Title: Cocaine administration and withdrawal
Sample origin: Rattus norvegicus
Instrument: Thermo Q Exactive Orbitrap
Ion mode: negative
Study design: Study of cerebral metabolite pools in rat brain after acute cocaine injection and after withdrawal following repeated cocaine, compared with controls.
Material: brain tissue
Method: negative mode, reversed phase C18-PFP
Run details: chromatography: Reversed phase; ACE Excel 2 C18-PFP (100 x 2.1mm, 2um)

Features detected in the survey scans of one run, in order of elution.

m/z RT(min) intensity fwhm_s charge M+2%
161.1 1.71 7.5e3 7 - -
488.1 1.71 6.4e3 4 - -
739.0 1.72 2.7e4 2 1 10
684.0 1.72 1.6e4 1 1 -
761.2 1.72 1.5e4 2 1 24
229.2 1.72 8.8e3 2 - -
467.1 1.72 8.5e3 2 - -
412.1 1.72 6.0e3 4 - -
244.1 1.73 5.9e3 3 - -
257.1 1.73 3.2e4 2 - -
238.1 1.73 2.5e4 2 1 -
125.1 1.73 9.8e3 2 - -
496.0 1.73 6.9e3 2 - -
190.1 1.73 6.6e3 3 - -
263.1 1.73 6.0e3 3 - -
258.1 1.74 2.6e4 2 - -
854.2 1.74 1.2e4 4 1 -
454.2 1.74 8.2e3 3 - -
499.2 1.74 5.7e3 3 - -
400.2 1.75 2.8e4 2 1 -
288.0 1.75 1.0e4 2 - -
549.2 1.75 9.8e3 2 - -
256.2 1.76 1.4e4 4 - -
469.3 1.76 1.1e4 2 1 -
468.1 1.76 8.7e3 2 - -
383.2 1.77 2.0e4 2 1 -
562.2 1.77 1.1e4 2 1 -
514.1 1.77 6.1e3 2 - -
131.1 1.77 1.1e4 2 - -
719.4 1.77 6.1e3 3 - -
267.1 1.78 3.1e4 2 1 11
313.1 1.79 1.9e4 2 - -
541.9 1.79 1.9e4 2 - -
544.0 1.79 7.8e3 3 - -
301.1 1.79 5.7e3 3 - -
257.1 1.80 3.1e4 2 - -
252.1 1.80 2.4e4 2 1 -
545.1 1.80 1.0e4 2 - -
550.0 1.80 7.2e3 3 - -
738.9 1.80 1.8e4 1 - -
684.2 1.80 1.5e4 2 1 -
458.2 1.80 1.5e4 2 1 -
200.1 1.80 6.8e3 2 - -
761.3 1.80 6.6e3 2 - -
352.1 1.80 6.4e3 3 1 -
493.1 1.80 6.1e3 2 1 -
828.0 1.80 6.0e3 3 1 -
130.1 1.81 2.0e4 2 - -
593.3 1.81 1.4e4 2 1 -
662.9 1.81 1.1e4 2 1 -
467.0 1.81 1.0e4 2 - -
978.9 1.81 7.4e3 4 1 -
355.1 1.81 5.9e3 3 - -
551.2 1.81 5.9e3 3 - -
607.2 1.82 3.9e4 2 1 -
609.2 1.82 3.5e4 2 1 -
900.0 1.82 2.6e4 2 1 -
390.1 1.82 1.9e4 3 - -
190.1 1.82 1.4e4 2 1 -
705.0 1.82 8.0e3 2 1 -
600.1 1.82 7.7e3 2 - -
922.2 1.82 7.4e3 3 - -
660.9 1.82 6.7e3 2 - -
916.3 1.82 6.7e3 3 - -
522.2 1.82 6.4e3 4 - -
915.3 1.82 5.8e3 3 - -
395.2 1.83 2.0e4 2 - -
916.1 1.83 7.1e3 4 - -
525.7 1.84 1.4e4 1 - -
711.8 1.84 8.1e3 4 - -
652.8 1.84 1.7e4 2 1 15
419.2 1.84 1.0e4 2 - -
153.1 1.84 9.4e3 2 - -
443.2 1.85 1.3e4 2 - -
187.1 1.85 9.5e3 2 - -
444.2 1.85 9.4e3 2 1 -
759.1 1.86 2.6e4 2 1 -
240.1 1.86 1.4e4 2 - -
341.1 1.86 1.4e4 2 1 -
593.1 1.86 1.3e4 3 - -
436.2 1.87 2.8e4 2 1 -
454.3 1.87 1.7e4 4 1 -
270.0 1.87 7.5e3 2 - -
386.2 1.87 7.1e3 2 - -
352.1 1.88 1.9e4 2 1 -
286.0 1.88 6.5e3 2 - -
542.0 1.88 5.8e3 3 - -
272.1 1.89 8.0e3 2 1 -
774.8 1.89 6.5e3 2 - -
356.0 1.90 2.7e4 2 - -
499.2 1.90 1.1e4 2 1 -
241.0 1.90 1.2e4 2 - -
475.2 1.90 5.7e3 2 - -
331.1 1.91 1.9e4 2 - -
526.2 1.91 1.5e4 2 1 -
551.2 1.91 1.1e4 4 1 -
332.2 1.91 9.0e3 2 - -
990.9 1.91 5.9e3 7 1 -
505.2 1.92 1.1e4 2 - -
603.4 1.92 1.1e4 3 1 -
239.2 1.92 7.0e3 2 - -
467.2 1.92 6.9e3 4 - -
218.1 1.93 3.7e4 2 - -
715.4 1.93 3.3e4 2 1 -
521.2 1.93 1.9e4 2 1 -
540.5 1.93 1.9e4 1 - -
215.1 1.93 1.7e4 2 - -
367.3 1.93 1.4e4 2 - -
231.2 1.93 1.4e4 2 1 -
154.1 1.93 1.3e4 2 - -
541.5 1.93 1.3e4 2 - -
385.2 1.93 1.1e4 3 - -
596.3 1.93 1.0e4 2 1 -
219.2 1.93 1.0e4 5 - -
272.0 1.93 1.0e4 2 - -
523.3 1.93 8.0e3 3 - -
476.2 1.93 7.5e3 2 - -
415.4 1.93 7.3e3 2 - -
386.3 1.93 7.2e3 2 - -
360.1 1.93 6.8e3 2 - -
315.2 1.93 6.5e3 4 - -
626.3 1.93 6.5e3 2 - -
229.1 1.93 6.0e3 2 - -
592.0 1.93 5.9e3 3 - -
580.2 1.93 5.9e3 5 - -
187.2 1.94 2.4e4 2 - -
240.2 1.94 1.8e4 2 - -
245.1 1.94 1.7e4 2 - -
413.2 1.94 1.4e4 2 1 -
918.3 1.94 9.2e3 4 1 27
560.2 1.94 8.2e3 3 - -
344.2 1.94 8.1e3 3 - -
556.2 1.94 7.8e3 4 - -
234.1 1.94 7.6e3 3 - -
235.1 1.94 7.5e3 3 - -
917.0 1.94 7.4e3 3 - -
713.9 1.94 7.0e3 3 - -
170.2 1.94 6.8e3 3 - -
192.1 1.94 6.6e3 4 - -
940.4 1.94 6.5e3 3 - -
506.2 1.94 6.5e3 3 - -
503.2 1.94 5.9e3 2 - -
797.2 1.94 5.8e3 2 - -
647.1 1.94 9.6e3 2 - -
210.1 1.94 7.9e3 4 - -
572.1 1.94 6.3e3 2 - -
308.2 1.95 1.2e4 2 - -
563.1 1.95 1.1e4 2 - -
314.2 1.95 1.1e4 3 - -
375.2 1.95 1.0e4 2 1 -
259.2 1.95 9.3e3 4 - -
703.1 1.95 7.4e3 4 1 -
605.2 1.95 7.4e3 2 - -
564.2 1.95 7.3e3 2 - -
326.1 1.95 6.7e3 2 - -
473.3 1.95 6.4e3 5 - -
524.2 1.95 5.8e3 4 - -
322.1 1.96 2.3e4 2 - -
293.1 1.96 2.1e4 2 1 -
147.1 1.96 1.5e4 2 - -
335.2 1.96 1.4e4 2 1 -
438.3 1.96 8.3e3 2 - -
487.0 1.96 8.1e3 3 - -
692.3 1.96 6.2e3 4 1 -
417.2 1.96 6.1e3 4 - -
357.2 1.96 6.0e3 3 - -
262.1 1.96 5.9e3 3 - -
897.0 1.96 5.8e3 3 - -
284.2 1.96 5.8e3 3 - -
261.2 1.96 5.7e3 3 - -
516.3 1.96 2.2e4 2 1 -
351.1 1.96 2.1e4 2 - -
803.6 1.96 1.3e4 2 - -
194.1 1.96 1.1e4 2 - -
675.3 1.96 1.1e4 3 1 -
536.1 1.96 9.9e3 2 1 -
518.3 1.96 8.3e3 4 - -
873.2 1.96 6.8e3 1 - -
449.1 1.96 6.6e3 2 - -
406.2 1.96 6.4e3 4 - -
205.1 1.96 6.1e3 3 - -
598.1 1.96 6.0e3 6 - -
389.2 1.96 5.7e3 3 - -
358.1 1.97 3.7e4 2 1 -
258.2 1.97 1.9e4 2 - -
862.0 1.97 1.3e4 3 1 -
459.2 1.97 7.8e3 2 - -
402.2 1.97 6.5e3 4 - -
607.3 1.97 5.7e3 2 - -
222.0 1.98 3.0e4 2 1 -
653.1 1.98 9.2e3 2 - -
285.1 1.98 7.2e3 3 - -
606.2 1.98 6.5e3 3 - -
349.3 1.98 6.3e3 3 - -
823.0 1.98 5.7e3 3 - -
489.1 1.99 1.4e4 3 1 -
431.2 1.99 1.1e4 2 - -
525.0 1.99 1.1e4 1 - -
430.2 1.99 1.0e4 2 - -
295.1 1.99 7.3e3 2 - -
361.1 1.99 5.9e3 4 - -
304.2 2.00 4.0e4 2 1 28
134.0 2.00 2.4e4 2 - -
533.1 2.00 1.8e4 2 - -
541.2 2.00 1.0e4 2 - -
555.2 2.00 8.0e3 2 - -
300.2 2.00 7.8e3 2 - -
350.1 2.00 6.6e3 3 - -
775.6 2.00 1.0e4 3 1 -
283.2 2.00 6.4e3 3 - -
488.3 2.00 5.9e3 2 - -
680.3 2.01 2.3e4 4 1 -
694.5 2.02 3.8e4 2 1 -
194.1 2.02 2.2e4 2 1 -
477.3 2.02 7.7e3 2 1 -
202.1 2.02 5.8e3 2 - -
592.2 2.03 2.0e4 3 1 -
251.1 2.03 2.0e4 2 1 -
590.2 2.04 1.9e4 2 1 -
706.4 2.04 9.2e3 3 - -
313.1 2.04 3.5e4 2 1 -
416.1 2.05 3.3e4 2 1 -
178.1 2.05 1.4e4 2 - -
311.1 2.05 9.5e3 2 - -
810.2 2.06 1.7e4 2 1 23
406.3 2.06 1.0e4 2 1 -
729.0 2.06 1.0e4 4 - -
728.2 2.06 9.0e3 3 - -
485.3 2.06 6.5e3 3 - -
728.5 2.07 1.8e4 3 - -
930.0 2.07 9.8e3 2 1 -
179.1 2.07 9.1e3 2 - -
430.2 2.07 8.4e3 3 - -
408.9 2.07 8.0e3 1 1 -
692.0 2.07 2.2e4 2 1 -
776.4 2.07 1.8e4 2 - -
540.3 2.07 1.5e4 2 1 -
616.1 2.07 1.0e4 3 - -
563.9 2.07 6.5e3 2 1 -
494.0 2.08 8.3e3 4 - -
182.1 2.09 1.7e4 2 - -
502.1 2.09 8.9e3 2 1 -
315.1 2.09 7.1e3 2 - -
571.2 2.09 6.1e3 2 - -
766.2 2.10 3.8e4 2 1 -
680.3 2.10 2.9e4 2 1 -
549.2 2.10 2.3e4 2 1 21
129.1 2.10 1.2e4 2 - -
420.3 2.10 9.6e3 2 - -
455.3 2.10 8.0e3 3 - -
395.2 2.10 1.7e4 2 - -
434.1 2.10 1.1e4 2 - -
267.2 2.10 1.1e4 3 - -
584.0 2.10 7.1e3 2 1 -
201.2 2.10 6.7e3 6 - -
220.1 2.10 6.4e3 3 - -
488.2 2.10 6.3e3 3 1 -
221.2 2.11 1.1e4 2 - -
363.1 2.12 2.4e4 2 1 -
514.3 2.12 1.5e4 3 - -
537.2 2.12 1.5e4 2 - -
399.1 2.12 1.4e4 2 1 -
377.9 2.12 1.3e4 3 - -
726.1 2.12 9.1e3 2 1 -
164.1 2.12 8.5e3 3 - -
728.1 2.12 7.7e3 2 - -
165.1 2.13 3.4e4 2 1 -
864.0 2.13 2.5e4 2 1 24
260.2 2.13 2.0e4 2 - -
675.2 2.13 1.8e4 2 1 -
677.2 2.13 1.3e4 2 1 -
539.1 2.13 1.2e4 2 - -
236.1 2.13 1.1e4 3 - -
538.3 2.13 9.0e3 3 - -
424.1 2.13 7.9e3 2 1 -
886.0 2.13 5.9e3 2 1 -
212.0 2.13 2.4e4 2 - -
348.1 2.13 9.7e3 3 - -
652.4 2.13 6.0e3 3 - -
576.2 2.14 2.6e4 3 1 22
288.2 2.14 2.0e4 3 - -
707.2 2.14 1.1e4 3 1 -
705.2 2.14 1.0e4 3 - -
617.1 2.14 7.7e3 2 - -
735.2 2.15 2.4e4 1 1 -
874.3 2.15 1.1e4 4 - -
896.9 2.15 6.6e3 3 - -
454.1 2.16 1.6e4 2 - -
795.0 2.16 1.4e4 2 - -
737.3 2.16 1.4e4 2 - -
738.2 2.16 1.3e4 2 - -
587.1 2.16 1.0e4 3 - -
557.9 2.16 8.5e3 4 - -
832.9 2.16 7.4e3 2 - -
947.0 2.16 6.9e3 2 - -
194.2 2.16 3.6e4 2 1 -
772.9 2.16 2.8e4 2 1 -
392.1 2.16 2.3e4 2 1 -
598.0 2.16 2.2e4 2 1 28
752.8 2.16 1.4e4 3 1 -
394.2 2.16 8.0e3 2 - -
811.8 2.16 6.2e3 2 1 -
842.0 2.16 6.1e3 3 - -
672.0 2.16 5.7e3 5 - -
563.4 2.17 3.9e4 2 - -
649.2 2.17 2.8e4 5 - -
726.9 2.17 2.0e4 2 1 -
604.0 2.17 1.7e4 2 - -
664.4 2.17 1.4e4 2 1 -
314.1 2.17 1.3e4 2 - -
605.0 2.17 1.2e4 3 - -
603.3 2.17 1.1e4 3 - -
834.7 2.17 1.1e4 2 - -
761.1 2.17 9.4e3 3 1 -
315.3 2.17 8.4e3 4 - -
856.1 2.17 6.6e3 3 - -
839.6 2.17 6.2e3 2 - -
401.1 2.17 6.1e3 3 - -
864.5 2.17 6.0e3 3 - -
731.1 2.18 3.1e4 4 1 24
859.3 2.18 3.1e4 3 1 -
647.5 2.18 2.8e4 2 - -
254.1 2.18 2.7e4 2 - -
686.4 2.18 1.3e4 2 1 -
624.8 2.18 1.3e4 2 - -
588.1 2.18 1.2e4 3 - -
121.0 2.18 1.2e4 6 - -
880.3 2.18 1.2e4 2 - -
455.3 2.18 1.0e4 2 - -
306.2 2.18 9.3e3 3 - -
828.0 2.18 9.0e3 5 - -
920.1 2.18 8.4e3 3 - -
335.2 2.18 8.1e3 2 - -
983.7 2.18 7.7e3 2 1 -
670.2 2.18 7.1e3 4 - -
456.2 2.18 6.8e3 2 - -
522.3 2.18 6.6e3 2 - -
671.2 2.18 6.6e3 7 - -
804.4 2.18 6.4e3 3 - -
643.5 2.18 2.3e4 1 - -
253.0 2.18 2.1e4 2 - -
644.4 2.18 1.9e4 2 - -
275.2 2.18 1.8e4 2 - -
560.3 2.18 1.6e4 6 - -
572.4 2.18 1.4e4 2 - -
645.4 2.18 1.3e4 1 - -
438.2 2.18 1.3e4 2 - -
879.2 2.18 1.2e4 3 - -
854.2 2.18 1.1e4 4 1 -
328.3 2.18 8.2e3 4 - -
602.5 2.18 7.5e3 3 - -
682.2 2.18 7.5e3 2 - -
463.1 2.18 7.0e3 4 - -
819.4 2.18 7.0e3 2 - -
785.6 2.18 7.0e3 2 - -
792.9 2.18 6.6e3 2 - -
871.7 2.18 6.4e3 4 - -
539.2 2.18 6.4e3 3 - -
638.3 2.19 4.1e4 2 - -
500.4 2.19 3.6e4 2 1 13
639.4 2.19 3.5e4 1 1 -
548.2 2.19 2.1e4 2 - -
571.0 2.19 1.7e4 3 - -
316.2 2.19 1.3e4 3 - -
559.7 2.19 1.2e4 5 - -
849.3 2.19 9.5e3 3 1 -
904.7 2.19 9.1e3 5 - -
529.2 2.19 9.1e3 2 - -
660.3 2.19 8.4e3 4 - -
783.2 2.19 8.2e3 4 - -
897.9 2.19 7.2e3 7 1 -
680.8 2.19 6.8e3 4 - -
870.2 2.19 6.8e3 3 - -
732.7 2.19 6.5e3 5 - -
532.2 2.19 6.4e3 4 - -
528.4 2.19 6.0e3 3 - -
551.3 2.20 3.2e4 2 1 23
340.1 2.20 2.8e4 2 1 -
844.2 2.20 2.1e4 3 1 -
611.4 2.20 1.5e4 2 - -
637.4 2.20 1.4e4 2 - -
706.0 2.20 1.4e4 5 - -
568.2 2.20 1.3e4 3 - -
641.4 2.20 1.2e4 2 - -
383.9 2.20 9.9e3 2 - -
324.2 2.20 8.4e3 3 - -
467.2 2.20 7.6e3 3 1 -
583.2 2.20 6.8e3 6 - -
475.2 2.20 6.4e3 4 - -
469.2 2.20 6.3e3 4 - -
920.9 2.20 6.3e3 2 - -
865.6 2.20 6.2e3 2 - -
554.1 2.20 5.8e3 4 - -
178.1 2.20 1.9e4 3 - -
301.1 2.20 1.7e4 3 - -
249.0 2.20 1.6e4 3 - -
473.1 2.20 1.4e4 3 - -
349.3 2.20 1.2e4 2 - -
612.1 2.20 1.2e4 3 - -
339.3 2.20 1.1e4 3 - -
